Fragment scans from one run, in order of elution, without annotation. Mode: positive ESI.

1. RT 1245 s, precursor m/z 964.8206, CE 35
Mass       Intensity
408.488    100
802.738    53

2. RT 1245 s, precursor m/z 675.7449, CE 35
Mass       Intensity
270.333    18
327.100    41
658.555    100

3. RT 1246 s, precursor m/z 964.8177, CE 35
Mass       Intensity
391.784    100
496.366    71

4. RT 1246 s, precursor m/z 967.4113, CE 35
Mass       Intensity
432.363    20
924.598    100

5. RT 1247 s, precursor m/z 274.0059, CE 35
Mass       Intensity
119.001    15
149.160    31
151.034    79
190.131    17
212.023    35
217.225    39
228.172    62
237.152    100
239.033    53
251.017    86
256.208    82
257.167    63
258.181    37

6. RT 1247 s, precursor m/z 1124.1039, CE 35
Mass       Intensity
408.941    39
510.273    24
617.329    73
678.361    100
806.235    73
992.189    48
993.130    74
1049.374   30
1073.706   13

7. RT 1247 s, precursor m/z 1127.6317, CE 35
Mass       Intensity
576.748    100

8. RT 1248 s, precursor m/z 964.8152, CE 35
Mass       Intensity
332.751    18
761.379    44
929.373    30
946.414    38
956.084    100

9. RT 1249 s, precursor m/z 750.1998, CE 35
Mass       Intensity
744.541    100

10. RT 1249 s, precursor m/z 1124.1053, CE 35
Mass       Intensity
879.177    49
879.820    20
934.161    14
992.175    100

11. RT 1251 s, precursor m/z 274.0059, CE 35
Mass       Intensity
108.920    22
148.038    21
156.177    21
163.171    12
176.997    27
188.974    22
201.018    62
203.244    22
218.270    42
231.001    20
232.066    100
232.813    58
246.048    40
255.311    12

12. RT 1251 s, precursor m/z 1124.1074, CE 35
Mass       Intensity
566.397    100
621.043    40
821.781    22
1096.347   56

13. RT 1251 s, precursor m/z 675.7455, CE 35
Mass       Intensity
402.401    8
626.225    100
638.046    11
639.990    41
669.415    20

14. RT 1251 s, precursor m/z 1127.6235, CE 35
Mass       Intensity
815.733    100

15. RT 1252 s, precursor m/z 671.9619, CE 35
Mass       Intensity
473.031    8
543.206    73
607.673    27
636.025    9
642.310    21
653.896    26
663.503    100
666.992    5

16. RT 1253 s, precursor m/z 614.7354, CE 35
Mass       Intensity
354.823    21
477.188    40
578.985    100
597.096    84

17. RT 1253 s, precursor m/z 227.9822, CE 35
Mass       Intensity
178.949    4
186.089    4
186.916    100
191.243    3
205.018    2
209.858    11
211.170    3
218.831    2

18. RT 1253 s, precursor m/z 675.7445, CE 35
Mass       Intensity
503.336    63
539.586    45
571.981    100
597.531    23
639.076    50

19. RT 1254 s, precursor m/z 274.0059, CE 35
Mass       Intensity
143.171    33
201.093    9
203.222    44
214.211    29
217.147    57
232.756    100
255.774    28

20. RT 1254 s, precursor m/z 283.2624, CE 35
Mass       Intensity
84.954     4
94.972     5
112.920    5
152.977    4
191.046    7
195.196    4
199.138    3
207.217    4
212.980    12
222.984    5
226.905    4
241.137    39
241.870    11
247.225    25
255.153    10
265.260    100
266.078    7
268.295    7

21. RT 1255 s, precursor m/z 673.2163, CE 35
Mass       Intensity
444.712    18
629.319    15
655.117    100
660.152    71
664.694    17

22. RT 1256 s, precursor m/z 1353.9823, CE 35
Mass       Intensity
1025.005   51
1120.580   100
1287.904   83

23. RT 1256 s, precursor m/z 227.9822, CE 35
Mass       Intensity
186.891    100
210.130    3

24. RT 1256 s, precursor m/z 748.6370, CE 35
Mass       Intensity
733.689    100

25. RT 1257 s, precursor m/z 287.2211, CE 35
Mass       Intensity
124.846    14
162.981    6
176.210    8
177.084    9
184.968    11
186.912    21
192.983    6
198.852    7
217.053    12
222.902    12
224.795    11
227.042    7
241.228    10
244.969    5
245.860    6
259.327    10
269.117    100
270.196    26

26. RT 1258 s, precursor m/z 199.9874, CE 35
Mass       Intensity
158.913    100
181.038    3

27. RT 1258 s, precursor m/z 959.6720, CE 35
Mass       Intensity
545.285    8
731.176    58
856.138    15
905.412    23
924.555    100

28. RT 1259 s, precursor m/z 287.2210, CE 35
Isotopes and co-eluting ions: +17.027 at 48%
Mass       Intensity
97.004     3
124.974    6
136.985    4
141.933    3
144.937    7
163.114    6
172.961    7
187.062    6
188.947    3
214.790    8
225.261    27
229.220    11
243.221    5
246.056    8
249.103    4
265.768    15
269.188    100
277.804    4

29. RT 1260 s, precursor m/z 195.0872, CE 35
Mass       Intensity
88.934     3
132.846    2
138.021    100
153.027    4
163.076    2
167.191    4
177.008    11

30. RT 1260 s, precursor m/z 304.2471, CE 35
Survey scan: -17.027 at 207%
Mass       Intensity
152.183    16
169.027    10
198.251    12
199.121    15
241.205    6
248.113    13
258.158    10
259.284    9
262.956    77
263.956    23
274.169    31
280.826    17
286.234    55
286.965    100

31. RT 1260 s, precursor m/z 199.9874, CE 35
Mass       Intensity
158.942    100
183.026    2
184.036    3

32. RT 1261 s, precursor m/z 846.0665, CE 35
Mass       Intensity
648.215    83
667.404    28
786.791    43
804.007    100
809.544    28
815.074    58

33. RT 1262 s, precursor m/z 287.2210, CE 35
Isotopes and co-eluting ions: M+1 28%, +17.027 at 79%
Mass       Intensity
125.062    7
134.985    15
173.214    14
175.035    41
187.158    11
188.959    7
198.987    33
205.207    10
206.780    11
211.010    9
223.078    13
224.940    29
227.209    11
245.956    6
254.880    7
259.019    23
269.111    100
270.165    13

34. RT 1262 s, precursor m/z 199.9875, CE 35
Mass       Intensity
122.126    3
158.884    100
181.989    5
185.066    3

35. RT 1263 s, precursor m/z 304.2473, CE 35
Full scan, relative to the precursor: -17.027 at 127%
Mass       Intensity
192.067    7
210.145    7
258.014    10
259.192    7
262.923    96
275.859    20
286.715    100
287.344    3

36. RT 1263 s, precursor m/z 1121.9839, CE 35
Mass       Intensity
341.990    4
633.827    3
666.024    3
746.273    3
777.608    5
778.215    21
878.016    16
879.122    8
890.207    16
890.873    5
970.073    6
990.063    100
991.459    6
999.062    5

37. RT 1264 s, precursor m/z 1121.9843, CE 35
Mass       Intensity
666.159    3
667.158    7
758.422    4
767.253    12
778.222    5
779.229    6
789.579    3
790.924    3
858.098    3
878.123    36
879.237    9
890.098    36
941.875    13
969.751    6
990.116    100
990.998    32
1008.134   10
1085.341   25

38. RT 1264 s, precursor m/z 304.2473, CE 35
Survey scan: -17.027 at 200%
Mass       Intensity
127.124    3
237.263    6
259.020    15
262.864    48
263.775    5
276.031    13
281.846    4
286.746    100

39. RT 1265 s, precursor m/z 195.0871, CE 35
Mass       Intensity
88.898     2
132.897    7
138.033    100
151.164    6
154.031    5
177.057    11
182.943    4

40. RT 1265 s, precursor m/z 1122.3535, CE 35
Mass       Intensity
342.654    4
591.053    2
666.450    3
678.134    10
778.235    3
779.315    8
799.313    2
878.101    36
879.091    27
890.028    36
990.105    100
991.101    25

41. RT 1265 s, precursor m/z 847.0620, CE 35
Mass       Intensity
263.932    100
783.624    30
829.461    44
830.743    45

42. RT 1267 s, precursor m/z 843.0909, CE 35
Mass       Intensity
796.714    10
799.588    44
813.818    100

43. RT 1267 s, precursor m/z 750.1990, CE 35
Mass       Intensity
688.450    14
692.142    100
703.519    30
713.441    92

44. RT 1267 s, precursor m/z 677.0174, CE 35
Mass       Intensity
598.014    13
631.057    6
664.954    100

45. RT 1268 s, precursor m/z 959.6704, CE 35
Mass       Intensity
321.788    19
740.041    37
942.372    100
946.215    13

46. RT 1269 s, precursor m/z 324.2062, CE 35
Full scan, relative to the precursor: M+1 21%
Mass       Intensity
212.117    3
268.233    100
278.907    3

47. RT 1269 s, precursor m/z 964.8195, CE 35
Mass       Intensity
921.640    98
945.529    100

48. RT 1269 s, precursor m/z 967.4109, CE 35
Mass       Intensity
868.614    35
869.227    14
881.234    39
948.555    100

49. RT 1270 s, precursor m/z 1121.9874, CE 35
Mass       Intensity
433.151    5
542.678    6
586.735    5
678.201    8
745.817    11
757.886    4
766.114    8
767.202    6
778.191    7
782.962    4
790.158    13
877.933    24
878.908    13
890.144    43
891.328    9
970.453    11
990.097    100
991.192    16

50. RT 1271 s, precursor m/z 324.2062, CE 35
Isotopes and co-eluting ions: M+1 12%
Mass       Intensity
212.122    3
268.224    100

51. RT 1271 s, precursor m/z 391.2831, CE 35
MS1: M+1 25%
Mass       Intensity
144.812    9
149.117    8
166.869    100
167.801    22
205.023    38
279.058    17
279.924    17
346.002    29
350.977    28
374.354    74

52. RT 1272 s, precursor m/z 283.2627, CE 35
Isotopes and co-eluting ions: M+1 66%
Mass       Intensity
96.907     6
135.101    7
149.165    8
150.959    5
152.981    6
173.057    4
177.027    10
199.208    4
213.258    14
223.026    5
225.121    5
237.083    11
240.246    4
241.111    61
241.894    22
247.224    32
255.312    7
265.143    100

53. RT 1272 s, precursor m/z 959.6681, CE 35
Mass       Intensity
454.945    46
534.837    26
924.266    100
948.685    97

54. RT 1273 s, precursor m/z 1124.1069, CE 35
Mass       Intensity
548.429    100
608.931    63
992.116    41
1106.941   35

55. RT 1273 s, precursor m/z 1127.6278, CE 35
Mass       Intensity
651.879    100
672.683    33
897.951    25

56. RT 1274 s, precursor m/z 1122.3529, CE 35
Mass       Intensity
553.979    3
566.143    4
629.499    4
666.339    16
778.213    47
787.207    5
790.220    17
791.031    2
858.969    2
876.231    4
878.186    34
878.994    8
890.208    75
891.027    9
971.117    9
990.000    100
991.003    28

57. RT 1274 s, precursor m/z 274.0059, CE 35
Mass       Intensity
121.236    17
162.883    56
191.384    20
232.920    14
255.900    100

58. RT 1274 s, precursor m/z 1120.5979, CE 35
Mass       Intensity
299.242    88
990.208    77
994.661    100

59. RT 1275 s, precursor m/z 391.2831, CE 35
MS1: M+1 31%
Mass       Intensity
144.830    5
148.948    85
149.994    66
167.058    63
167.991    17
194.998    3
202.024    10
260.047    4
261.143    27
261.879    10
278.923    82
279.944    100
287.257    4
351.071    15
370.939    5
373.710    5
374.395    10
383.116    12

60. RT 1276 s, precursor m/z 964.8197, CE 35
Mass       Intensity
332.596    50
946.810    73
960.959    100

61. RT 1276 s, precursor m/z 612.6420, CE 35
Mass       Intensity
281.128    17
536.241    100
552.359    75
566.650    8
570.645    49
574.289    29
581.650    15
584.768    21
593.273    14
595.122    14

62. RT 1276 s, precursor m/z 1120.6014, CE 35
Mass       Intensity
327.814    15
377.296    8
491.854    36
790.200    74
890.078    9
970.176    27
990.169    100
1102.319   93

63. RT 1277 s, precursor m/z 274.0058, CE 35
Mass       Intensity
115.248    42
153.763    100
179.458    45
256.442    35

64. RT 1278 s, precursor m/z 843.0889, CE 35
Mass       Intensity
815.413    41
825.805    72
830.327    100

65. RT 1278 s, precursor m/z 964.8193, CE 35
Mass       Intensity
475.515    18
726.121    17
771.895    34
785.166    90
937.573    100

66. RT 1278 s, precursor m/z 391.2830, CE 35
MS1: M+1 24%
Mass       Intensity
149.074    100
166.973    48
167.910    28
192.858    67
259.200    23
279.781    66
307.163    92
335.917    16
350.747    20
360.983    32
374.384    59
376.087    24

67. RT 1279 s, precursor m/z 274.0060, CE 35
Mass       Intensity
108.957    23
126.108    33
152.129    18
171.141    30
185.121    38
199.245    8
217.120    48
228.202    64
229.188    63
239.104    36
255.105    100
256.233    79

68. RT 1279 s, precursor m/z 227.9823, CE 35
Mass       Intensity
186.816    100
208.906    3
209.935    4
219.208    3

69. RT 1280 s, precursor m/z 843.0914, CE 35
Mass       Intensity
577.810    16
803.297    9
806.590    19
808.100    100
814.694    52
824.799    15
826.718    8
840.924    59

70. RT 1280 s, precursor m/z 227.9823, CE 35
Mass       Intensity
186.928    100
191.146    3
192.078    3
209.167    3
210.025    5

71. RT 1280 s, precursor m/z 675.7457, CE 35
Mass       Intensity
622.808    16
649.355    100
669.728    69

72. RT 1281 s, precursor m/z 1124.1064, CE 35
Mass       Intensity
352.300    10
513.799    22
810.386    50
880.002    51
992.135    35
1105.305   100

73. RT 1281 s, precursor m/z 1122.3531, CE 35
Mass       Intensity
474.954    7
500.115    5
666.371    7
667.127    15
701.921    24
778.181    48
790.059    16
878.958    6
890.085    95
989.918    100
991.148    30

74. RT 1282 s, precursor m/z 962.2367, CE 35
Mass       Intensity
429.183    88
722.849    100
941.939    51

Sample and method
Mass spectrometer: LTQ-FT (Thermo Fisher Scientific)
Sample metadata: blank injection
Data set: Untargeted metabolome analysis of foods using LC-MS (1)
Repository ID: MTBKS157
